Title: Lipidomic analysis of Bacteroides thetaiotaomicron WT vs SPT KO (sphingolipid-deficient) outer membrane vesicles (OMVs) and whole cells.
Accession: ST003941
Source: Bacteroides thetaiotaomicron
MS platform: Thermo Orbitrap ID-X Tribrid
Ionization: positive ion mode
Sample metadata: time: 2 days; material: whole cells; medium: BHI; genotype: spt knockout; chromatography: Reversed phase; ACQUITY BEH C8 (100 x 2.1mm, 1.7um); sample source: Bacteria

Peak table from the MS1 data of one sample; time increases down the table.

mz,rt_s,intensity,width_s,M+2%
297.204,250,1.3e5,2,-
634.416,250,1.1e5,2,-
814.521,250,9.5e4,2,-
819.476,250,8.9e4,2,-
343.188,250,8.3e4,2,-
453.369,250,8.1e4,2,-
441.298,250,7.9e4,24,-
670.538,250,7.8e4,2,-
437.207,250,5.7e4,2,-
315.193,251,1.8e5,2,-
237.149,251,1.2e5,2,-
678.442,251,5.7e4,2,-
369.125,251,2.0e5,2,-
344.316,252,6.5e4,3,-
790.589,252,1.7e5,4,-
973.444,252,5.0e4,3,-
358.332,252,1.1e5,5,-
269.248,252,7.5e4,4,-
371.222,253,9.0e4,2,-
237.221,253,6.8e4,3,-
291.253,253,1.4e5,3,-
345.189,253,6.5e4,8,-
255.232,253,6.0e4,3,-
241.216,253,5.4e4,3,-
295.224,253,4.8e4,3,-
335.279,254,2.7e5,3,-
314.305,254,1.5e5,2,-
352.306,254,1.4e5,3,-
329.211,254,1.3e5,2,-
379.306,254,7.3e4,2,-
259.167,254,5.7e4,2,-
440.358,254,1.7e5,3,-
484.385,254,1.5e5,3,-
528.411,254,1.2e5,3,-
396.332,254,1.2e5,3,-
337.156,254,8.6e4,2,21
572.437,254,8.6e4,3,-
429.369,254,7.9e4,2,-
616.463,254,6.2e4,3,-
335.165,254,3.1e5,2,-
419.118,254,2.9e5,3,-
426.262,254,2.2e5,4,-
487.105,254,1.9e5,3,-
433.133,254,1.7e5,3,-
563.091,254,1.4e5,3,-
401.167,254,1.4e5,2,-
451.144,254,1.3e5,3,-
330.210,254,1.3e5,2,-
685.288,254,1.2e5,2,-
680.333,254,1.2e5,2,-
443.178,254,1.1e5,3,-
669.323,254,1.0e5,2,-
549.076,254,1.0e5,3,-
429.289,254,9.8e4,2,-
315.174,254,9.6e4,2,-
736.357,254,9.6e4,2,-
442.194,254,9.1e4,2,-
285.242,254,8.6e4,4,-
425.135,254,8.6e4,3,-
527.130,254,8.4e4,3,-
717.315,254,8.2e4,2,-
753.276,254,7.9e4,2,-
691.305,254,7.6e4,2,-
410.167,254,7.5e4,2,-
433.193,254,7.5e4,2,-
577.107,254,7.5e4,3,-
569.108,254,7.1e4,3,-
555.093,254,6.5e4,3,-
363.311,254,5.8e4,2,-
437.128,254,5.8e4,2,-
380.337,254,5.4e4,2,-
1019.446,254,4.9e4,2,-
481.088,254,4.9e4,2,-
495.104,254,4.9e4,2,-
487.231,254,4.8e4,2,-
255.279,255,2.3e5,2,-
383.157,255,2.0e5,2,-
501.121,255,1.4e5,3,-
513.114,255,1.0e5,3,-
605.079,255,8.0e4,3,-
591.064,255,7.8e4,3,-
492.317,255,6.8e4,3,-
667.050,255,6.6e4,3,-
599.062,255,6.3e4,3,-
585.047,255,6.1e4,3,-
1016.463,255,5.8e4,2,-
857.234,255,5.5e4,2,-
681.066,255,4.8e4,3,-
497.272,255,1.1e5,3,-
301.216,255,5.4e4,2,-
393.309,256,2.9e5,2,-
268.263,256,2.4e5,2,-
279.279,256,1.8e5,2,-
620.437,256,1.4e5,2,-
424.364,256,1.0e5,2,-
664.463,256,8.4e4,5,-
708.489,256,6.8e4,2,-
504.320,256,4.9e4,2,-
576.411,256,1.9e5,5,-
311.219,256,1.4e5,2,-
404.337,256,5.5e4,4,-
309.204,256,2.7e5,2,-
199.169,256,1.3e5,2,-
287.222,256,1.1e5,2,-
353.266,256,9.1e4,2,-
304.248,256,9.1e4,2,-
468.389,257,1.2e5,2,-
468.353,258,7.1e4,1,-
279.232,258,5.6e4,6,-
512.379,258,5.2e4,3,-
587.366,258,2.8e5,3,-
312.326,258,2.1e5,3,-
364.908,258,1.5e5,3,-
262.216,258,1.4e5,3,-
400.306,258,1.4e5,5,-
324.952,258,1.1e5,2,-
332.212,258,1.1e5,2,-
556.442,258,1.0e5,3,-
383.279,258,1.0e5,3,-
434.275,258,9.4e4,3,-
487.185,258,9.4e4,2,-
256.964,258,9.4e4,3,-
488.899,258,8.8e4,4,-
436.850,258,7.9e4,3,-
470.841,258,7.3e4,3,-
440.872,258,6.6e4,3,-
482.883,258,2.8e5,3,-
609.379,258,2.5e5,2,-
779.375,258,2.0e5,2,-
386.864,258,1.9e5,3,-
352.925,258,1.8e5,11,-
631.392,258,1.6e5,2,-
356.280,258,1.4e5,2,-
298.310,258,1.3e5,3,-
427.306,258,1.1e5,3,-
328.476,258,1.1e5,2,-
420.912,258,1.1e5,3,-
653.907,258,1.0e5,2,-
256.906,258,9.1e4,3,-
478.839,258,9.0e4,3,-
590.426,258,8.4e4,3,-
496.898,258,8.0e4,5,-
428.911,258,7.5e4,9,-
678.479,258,7.0e4,3,-
222.113,258,6.8e4,3,-
543.340,259,3.2e5,2,-
502.374,259,2.8e5,3,-
565.353,259,2.7e5,2,-
414.895,259,2.1e5,11,-
352.319,259,1.6e5,3,-
547.404,259,1.0e5,3,-
312.253,259,9.7e4,4,-
474.884,259,8.2e4,12,-
621.440,259,7.4e4,3,-
287.149,259,6.7e4,2,-
458.348,259,6.4e4,3,-
417.869,259,5.8e4,3,-
392.881,259,5.7e4,11,-
442.301,259,5.6e4,3,-
392.940,259,5.0e4,5,-
499.314,259,3.1e5,3,-
439.278,259,2.2e5,3,-
310.310,259,1.9e5,3,-
980.594,259,1.7e5,2,-
1068.646,259,1.4e5,2,-
1024.620,259,1.2e5,2,-
346.908,259,1.2e5,13,-
246.944,259,8.6e4,10,-
523.230,259,8.2e4,1,-
446.911,259,6.8e4,3,-
556.405,259,6.6e4,3,-
316.953,259,5.5e4,8,-
936.568,260,2.3e5,2,-
546.400,260,1.5e5,3,-
848.631,260,1.0e5,4,-
892.542,260,2.7e5,3,13
298.347,260,1.9e5,2,-
477.301,260,1.5e5,2,-
297.046,260,7.5e4,2,-
848.516,260,2.8e5,3,18
541.277,260,2.1e5,4,-
559.288,260,5.7e4,2,-
804.490,261,2.8e5,3,-
760.463,261,2.4e5,3,14
395.241,261,1.1e5,2,-
307.236,261,5.1e4,2,-
716.437,261,2.6e5,3,10
390.285,261,2.0e5,2,-
672.411,261,1.9e5,3,16
324.251,261,7.9e4,4,-
849.634,261,5.4e4,4,-
365.167,261,5.3e4,3,-
302.269,261,5.0e4,5,-
628.385,262,1.3e5,3,-
584.358,262,9.7e4,3,-
339.158,262,9.4e4,2,-
401.128,262,8.2e4,2,-
540.332,262,6.8e4,2,-
456.332,262,5.5e4,3,-
299.222,262,2.4e5,11,-
484.267,262,2.0e5,3,-
527.305,263,1.4e5,2,-
822.394,263,6.3e4,2,-
259.165,263,4.9e4,2,-
428.301,263,1.2e5,3,-
267.230,263,1.0e5,3,-
321.204,263,9.5e4,8,-
438.343,263,4.8e4,3,-
472.327,264,2.2e5,3,-
392.314,264,7.0e4,3,-
281.211,264,6.8e4,11,29
299.258,264,2.9e5,3,-
516.353,264,2.5e5,3,-
520.312,264,1.1e5,2,-
462.259,264,1.1e5,3,-
525.267,264,9.0e4,2,-
281.295,264,6.2e4,3,-
293.209,264,5.5e4,4,-
546.212,264,5.2e4,3,-
604.406,265,2.6e5,3,-
560.379,265,2.5e5,3,-
648.432,265,1.7e5,3,-
692.458,265,1.0e5,3,-
484.241,265,5.1e4,3,-
267.195,265,5.1e4,7,-
297.082,265,1.0e5,3,-
330.264,265,1.0e5,3,-
297.046,265,7.1e4,3,-
736.485,265,6.0e4,3,-
326.378,265,5.8e4,2,-
223.064,265,5.6e4,3,-
285.242,265,1.4e5,3,-
307.224,265,7.5e4,3,-
371.101,265,6.3e4,2,-
305.295,265,5.5e4,3,-
331.173,266,5.0e4,8,-
294.240,267,3.0e5,4,-
353.266,267,1.7e5,2,-
272.258,267,2.9e5,4,-
349.295,267,1.4e5,3,-
305.269,267,1.3e5,3,-
410.348,267,9.6e4,3,-
498.400,267,9.5e4,3,-
393.321,267,5.0e4,4,-
586.453,267,5.0e4,2,-
410.324,268,1.8e5,3,-
577.107,268,1.7e5,3,-
454.374,268,1.3e5,3,-
366.322,268,1.0e5,3,-
542.426,268,7.8e4,3,-
443.305,268,6.9e4,2,-
425.167,268,6.1e4,2,-
429.198,268,3.1e5,3,-
397.172,268,2.3e5,3,-
447.149,268,2.2e5,3,-
501.121,268,2.0e5,3,-
713.320,268,1.9e5,2,-
515.136,268,1.5e5,3,-
400.379,268,1.4e5,2,-
563.091,268,1.3e5,2,-
415.183,268,1.2e5,3,-
708.364,268,1.2e5,2,-
527.130,268,1.2e5,3,-
465.160,268,1.1e5,3,-
697.354,268,1.1e5,2,-
439.150,268,9.5e4,3,-
456.209,268,9.5e4,2,-
591.123,268,9.3e4,2,-
605.080,268,9.1e4,3,-
541.146,268,9.0e4,3,-
599.062,268,8.1e4,3,-
569.108,268,8.0e4,3,-
583.124,268,7.9e4,3,-
781.307,268,7.8e4,2,-
613.078,268,6.9e4,3,-
447.209,268,5.6e4,2,-
451.144,268,5.5e4,3,-
681.066,268,5.4e4,4,-
740.597,268,5.3e4,2,-
443.178,268,5.3e4,2,-
495.104,268,5.3e4,2,-
667.050,268,4.9e4,3,-
457.193,269,1.4e5,3,-
619.095,269,1.2e5,3,-
424.183,269,7.9e4,3,-
719.336,269,5.2e4,2,-
749.053,269,5.1e4,3,-
450.123,269,5.0e4,2,-
462.237,269,8.1e4,7,-
738.442,269,7.0e4,2,-
524.361,269,6.2e4,4,-
287.198,269,5.8e4,2,-
438.379,269,5.4e4,2,-
441.216,269,5.6e4,7,-
250.214,269,5.4e4,2,-
228.232,270,2.5e5,4,-
313.274,270,1.4e5,5,-
480.335,270,1.2e5,3,-
502.349,270,8.6e4,3,-
942.636,270,7.0e4,4,-
394.329,270,6.9e4,2,-
321.240,270,5.4e4,5,-
898.610,271,2.3e5,3,15
469.259,271,1.4e5,2,-
436.309,271,1.1e5,3,-
639.460,271,8.5e4,2,-
906.672,271,5.9e4,6,-
482.405,271,5.5e4,3,-
453.294,271,2.6e5,3,-
537.246,271,1.0e5,3,-
475.275,271,8.2e4,3,-
599.216,271,5.8e4,3,-
605.233,271,5.5e4,3,-
551.262,271,4.8e4,2,-
394.316,271,2.8e5,3,-
411.322,272,2.6e5,3,-
455.348,272,1.3e5,3,-
253.128,272,9.1e4,2,-
377.290,272,5.8e4,2,-
209.117,272,4.9e4,3,-
315.180,272,2.6e5,3,-
463.303,272,2.5e5,3,-
352.282,272,1.3e5,3,-
291.232,272,1.1e5,3,-
507.329,272,8.7e4,3,-
426.306,272,7.7e4,3,-
247.206,272,6.8e4,3,-
330.300,272,6.7e4,3,-
421.316,272,6.3e4,3,-
529.373,273,6.8e4,3,-
702.500,273,3.1e5,3,-
746.526,273,1.4e5,2,-
399.218,273,5.7e4,2,-
377.236,273,1.5e5,2,-
365.194,273,9.2e4,3,-
316.285,274,1.9e5,4,-
360.363,274,6.3e4,2,-
263.198,274,5.1e4,2,-
300.326,274,9.6e4,4,-
459.266,274,5.4e4,2,-
251.047,275,2.3e5,2,-
573.304,275,1.2e5,3,-
595.285,275,5.6e4,2,-
422.267,275,4.9e4,2,-
462.259,276,8.3e4,3,-
311.294,276,2.0e5,3,-
399.272,276,1.4e5,3,-
398.363,277,2.2e5,3,-
358.332,277,1.8e5,3,-
498.283,278,2.9e5,3,-
309.240,278,5.1e4,4,-
344.280,278,9.6e4,3,-
352.282,278,5.0e4,3,-
381.217,279,5.3e4,4,-
325.235,279,1.7e5,3,-
820.600,279,5.2e4,4,-
372.347,280,1.1e5,3,-
776.573,280,9.0e4,3,12
688.521,280,3.1e5,3,9
732.547,280,1.9e5,4,10
384.260,281,1.2e5,10,-
509.331,281,9.0e4,3,-
409.280,281,5.6e4,10,-
271.206,281,5.3e4,4,-
389.215,281,3.2e5,10,-
239.149,281,7.8e4,3,-
254.248,282,6.0e4,3,-
677.372,282,1.5e5,2,-
253.214,282,1.2e5,2,-
491.374,282,6.8e4,4,-
344.316,282,4.9e4,4,-
340.285,283,8.4e4,4,-
345.240,283,1.1e5,7,-
648.468,283,8.0e4,6,-
692.495,283,7.8e4,6,-
736.521,283,4.9e4,7,-
275.258,284,1.3e5,3,-
604.442,284,9.7e4,4,-
560.416,284,9.2e4,7,-
964.714,284,5.2e4,6,-
472.363,284,3.1e5,4,5
411.311,284,1.9e5,4,-
447.149,284,1.6e5,2,-
516.390,284,1.5e5,4,-
336.311,284,1.0e5,3,-
411.188,284,8.6e4,3,-
358.241,284,7.0e4,3,-
297.240,284,5.8e4,3,-
544.385,284,5.3e4,3,-
577.107,284,5.2e4,3,-
385.179,285,1.9e5,3,-
363.197,285,1.2e5,3,-
329.245,285,1.0e5,3,-
443.214,285,1.0e5,3,-
515.136,285,9.4e4,3,-
461.165,285,7.9e4,3,-
591.123,285,7.5e4,3,-
451.363,285,7.1e4,3,-
529.152,285,7.1e4,3,-
541.146,285,5.2e4,3,-
